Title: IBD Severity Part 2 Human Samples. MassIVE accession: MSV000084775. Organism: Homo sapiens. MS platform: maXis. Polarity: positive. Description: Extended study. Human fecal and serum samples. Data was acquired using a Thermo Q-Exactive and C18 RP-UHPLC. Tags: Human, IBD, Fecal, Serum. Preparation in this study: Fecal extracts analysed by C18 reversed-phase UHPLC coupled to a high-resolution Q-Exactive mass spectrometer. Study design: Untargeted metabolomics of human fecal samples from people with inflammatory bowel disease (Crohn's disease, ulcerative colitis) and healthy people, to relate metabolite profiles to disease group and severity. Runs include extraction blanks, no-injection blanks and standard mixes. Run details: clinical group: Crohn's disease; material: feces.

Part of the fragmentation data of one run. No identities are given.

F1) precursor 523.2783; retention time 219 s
133.0875   237
195.1220   211
199.0958   221
295.1672   224
296.1715   259
507.2808   182
520.2634   1239
520.7761   343
521.2643   753
523.2725   10000

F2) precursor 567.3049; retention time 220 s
277.1012   442
564.2915   739
564.7916   1285
565.2886   338
567.2992   10000

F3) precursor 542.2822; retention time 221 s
89.0606   1094
133.0838   925
173.0729   807
449.5307   742
461.9423   886
542.2754   10000

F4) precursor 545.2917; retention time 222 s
89.0595   223
133.0827   414
143.0793   120
186.0877   120
305.1592   238
402.6753   118
463.3250   126
542.2746   1313
542.7839   562
543.2816   361
545.2856   10000

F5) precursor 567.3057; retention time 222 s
90.0629   4617
133.0854   10000
195.1364   4061
347.1725   3450
564.2855   7613

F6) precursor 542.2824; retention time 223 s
86.0935   8334
89.0587   8719
137.0587   7950
229.1507   10000
243.1219   8462

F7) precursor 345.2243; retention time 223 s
70.0637   2695
71.0681   448
83.0861   510
86.0954   1243
87.1046   471
110.0702   10000
111.0723   633
136.0746   440
138.0645   540
147.1236   571
178.1331   1660
179.1448   456
183.1458   842
211.1438   649
223.1557   6294
224.1584   556
229.1501   911
251.1512   4202
263.9890   479
277.9301   610
319.2146   873

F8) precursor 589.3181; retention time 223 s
133.0895   341
181.0940   350
226.0823   305
406.2171   341
472.9135   261
502.1830   287
558.0130   278
586.3006   2115
586.8107   1577
587.3102   521
587.8019   400
589.3113   10000

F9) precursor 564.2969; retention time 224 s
89.0603   1312
133.0857   1593
177.1120   842
195.1212   534
207.0570   606
244.0838   606
331.1726   643
338.6964   534
349.1858   624
393.2187   724
482.7779   543
564.2907   10000

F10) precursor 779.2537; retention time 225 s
157.0830   2654
158.9995   688
195.0148   872
467.1761   2148
468.1747   1028
485.1852   4326
486.1814   881
503.1964   551
527.1948   1285
571.1793   872
589.1918   900
590.2340   560
613.1956   3765
614.2036   1332
615.1916   634
631.2075   10000
632.2110   3792
633.2129   1093
751.2580   726
752.2662   753

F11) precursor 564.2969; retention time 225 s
87.0439   1965
89.0612   3035
133.0855   3606
261.1414   1592
324.8958   1467
564.2896   10000

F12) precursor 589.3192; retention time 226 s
87.0422   138
89.0597   225
133.0848   339
134.0883   93
170.1387   92
177.1107   92
243.1214   100
247.1448   83
261.1322   155
327.2071   95
332.1847   85
393.2067   102
463.8923   83
488.1338   100
558.0031   177
586.2996   1584
586.8077   1121
587.3030   497
587.8062   334
589.3121   10000

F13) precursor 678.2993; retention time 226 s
70.0676   510
159.0903   684
185.0922   580
188.0697   995
205.0988   1539
284.1357   502
300.0827   519
302.1486   10000
303.1517   1990
389.1830   934
393.8632   493
469.2204   536
548.9146   605
590.7729   580
611.8328   856
630.2958   554
639.9240   493
674.9005   528
675.1117   519

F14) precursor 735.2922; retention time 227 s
203.0523   2734
330.9150   321
403.2085   621
407.2210   377
433.1942   1013
434.2017   397
451.2114   2603
452.2094   1161
467.1830   453
493.2315   1003
495.1961   621
496.2024   468
511.2294   4006
512.2369   1130
529.2464   412
537.2120   514
555.2194   5908
556.2195   1156
557.2206   804
573.2325   825
575.2474   387
632.2803   346
644.0109   1512
673.2875   392
675.2536   550
691.2983   2927
692.2979   637
735.2857   10000

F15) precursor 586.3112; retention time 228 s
89.0606   2971
133.0872   3550
473.4018   1107
498.0222   1143
586.3085   10000

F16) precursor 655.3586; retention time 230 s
133.0853   572
261.1210   201
296.1519   198
347.0768   182
360.1934   230
371.1883   224
376.1992   185
536.0507   195
614.8798   182
622.0467   304
644.8676   259
646.9705   192
651.7982   208
652.3448   1803
652.8557   780
653.3391   508
655.3514   10000

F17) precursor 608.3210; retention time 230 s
87.0434   1105
89.0592   2100
133.0879   1934
177.1158   1630
187.0987   829
243.1228   898
287.1459   994
303.0854   1146
463.2509   829
478.8013   981
526.2838   953
608.3170   10000

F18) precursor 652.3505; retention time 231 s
89.0571   1602
133.0866   1383
393.2072   1602
437.2332   1724
490.8474   1505
529.7885   1383
622.0183   1407
652.3417   10000

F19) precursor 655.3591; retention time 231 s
89.0582   1814
131.0672   1939
133.0843   10000
137.0605   1688
177.1158   3805
195.1209   1789
226.9612   2595
283.1732   1437
554.7224   1789
622.0331   1663
652.3404   7864
652.8394   5367
653.3485   3426
653.8477   2218

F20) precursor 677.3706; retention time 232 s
600.9952   529
674.3556   1625
674.8543   1681
675.3715   1313
677.3640   10000

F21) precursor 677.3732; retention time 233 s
89.0595   352
177.1126   692
355.0450   360
652.3654   240
674.3568   1307
674.8563   1111
675.3464   568
677.3638   10000

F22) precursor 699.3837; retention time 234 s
133.0866   359
229.1583   334
513.2560   298
600.2729   318
623.0284   298
644.0048   2013
696.3707   1130
696.8666   1161
697.3691   1119
697.8507   308
699.3764   10000

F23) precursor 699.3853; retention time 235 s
87.0442   352
133.0862   456
177.1127   377
195.1192   357
327.2027   362
346.8764   288
355.0454   392
395.2359   307
481.2603   540
622.0255   302
644.0045   1071
696.3656   1393
696.8759   1165
697.3640   640
699.3768   10000

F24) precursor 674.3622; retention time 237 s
89.0580   3779
133.0845   3240
175.0939   1876
177.1126   5371
287.1424   1722
327.1934   1953
331.1768   1516
437.2328   2057
526.2924   1774
666.4368   1646
674.3556   10000

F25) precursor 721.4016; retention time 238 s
89.0585   1121
133.0848   1812
177.1126   883
243.1242   467
283.1800   499
372.2304   371
699.4071   416
718.3883   1671
718.8856   1766
719.3854   1338
719.8899   833
721.3922   10000

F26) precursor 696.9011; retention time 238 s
89.0575   3024
131.0737   3508
133.0842   10000
177.1129   4193
199.1015   2661
331.1765   2420
395.2203   3225
599.7577   2379
622.0193   2621

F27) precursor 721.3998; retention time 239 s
89.0598   2105
133.0863   9259
134.0867   1030
177.1168   2696
178.1176   1318
226.9520   1030
265.1315   864
295.1703   924
437.0503   864
437.2353   1515
459.2509   1151
525.2924   864
622.0293   1439
644.5702   1015
718.3786   10000
718.8779   7895
719.4019   2939

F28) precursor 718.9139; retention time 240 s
89.0595   10000
90.0635   5157
133.0845   7186
177.1101   3593
327.2010   2969
676.1393   2969
710.4063   4791
710.8804   3699

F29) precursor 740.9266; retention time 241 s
133.0840   10000
287.1527   3025
622.0272   2842
644.0157   3579
709.8096   2324

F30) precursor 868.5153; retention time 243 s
226.9500   107
851.4618   89
866.4646   93
868.5071   10000
